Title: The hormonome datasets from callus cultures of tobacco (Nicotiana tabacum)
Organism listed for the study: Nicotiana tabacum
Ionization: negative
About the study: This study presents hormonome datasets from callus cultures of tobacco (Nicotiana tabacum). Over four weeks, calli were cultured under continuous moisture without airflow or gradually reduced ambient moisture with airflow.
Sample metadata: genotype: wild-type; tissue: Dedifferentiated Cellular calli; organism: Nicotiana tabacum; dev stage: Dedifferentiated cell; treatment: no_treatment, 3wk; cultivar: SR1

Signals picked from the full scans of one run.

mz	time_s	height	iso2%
291.135	364	4.2e4	-
289.180	365	1.9e3	-
289.051	366	7.5e3	-
291.182	368	9.5e4	-
289.112	368	3.5e3	-
291.054	369	5.5e3	-
289.103	370	9.0e3	-
291.197	371	2.4e3	-
291.173	371	1.4e3	-
291.036	374	1.4e3	-
291.072	375	5.3e3	-
289.075	377	2.6e4	-
291.008	377	1.2e3	-
289.051	378	3.8e3	-
291.145	381	5.3e4	-
289.112	381	4.8e3	-
289.036	382	2.3e3	-
289.179	383	1.5e3	-
289.157	385	7.5e3	-
291.182	385	5.9e3	-
289.061	385	2.0e4	-
289.053	385	4.2e3	-
291.091	387	1.1e5	-
289.037	390	1.1e3	-
291.099	390	2.4e4	-
291.054	391	7.7e3	-
289.166	392	5.1e5	-
289.129	392	2.5e5	-
291.135	394	3.2e7	-
289.120	394	1.1e5	-
289.051	396	2.8e5	-
291.091	396	8.1e4	-
289.153	398	3.1e3	-
289.075	400	1.4e4	-
291.171	401	5.7e3	-
289.093	401	3.3e4	-
291.109	402	1.8e4	-
289.103	403	2.4e3	-
291.099	403	4.6e4	-
291.181	405	1.6e4	-
289.130	405	4.3e5	-
291.036	407	1.5e3	-
289.112	412	5.1e3	-
291.096	413	5.1e5	-
291.067	413	9.6e4	-
289.002	413	8.4e3	-
289.050	413	2.7e3	-
289.037	413	1.5e3	-
291.145	414	1.2e5	-
291.109	415	2.5e4	-
289.104	417	4.5e3	-
291.160	419	1.7e3	-
291.182	420	4.0e4	-
289.075	423	2.4e4	-
291.072	423	3.6e3	-
291.135	426	2.6e5	-
289.093	426	3.7e4	-
289.083	427	2.1e4	-
291.145	428	1.1e5	-
291.099	428	4.2e4	-
291.091	429	1.3e5	-
289.166	430	2.0e5	-
289.112	431	2.3e3	-
291.064	432	4.4e3	-
289.034	432	2.3e3	-
291.009	434	3.0e3	-
290.988	434	2.5e3	-
289.012	434	1.2e4	-
289.049	434	2.7e3	-
289.130	436	2.1e5	-
291.099	437	3.4e4	-
289.102	439	6.4e3	-
291.197	439	1.2e3	-
289.062	440	2.1e4	-
289.083	441	6.2e4	-
289.072	441	2.1e4	-
291.128	441	7.5e3	-
289.120	442	1.2e5	-
289.093	443	9.9e4	-
290.988	443	1.8e3	-
289.035	445	2.4e3	-
291.051	446	1.0e4	-
289.166	447	2.3e5	-
289.129	448	2.8e5	-
291.091	449	1.7e5	-
289.049	450	3.2e3	-
137.049	452	9.0e3	-
136.991	452	2.0e3	-
141.017	453	4.1e4	-
140.986	453	3.9e4	-
141.092	453	1.2e4	-
137.036	455	3.1e3	-
141.050	455	5.9e3	-
140.986	458	3.8e4	-
137.020	459	2.5e4	-
137.044	462	1.5e3	-
141.050	465	1.0e4	-
141.031	465	4.2e3	-
137.036	465	2.8e3	-
140.986	465	2.9e4	-
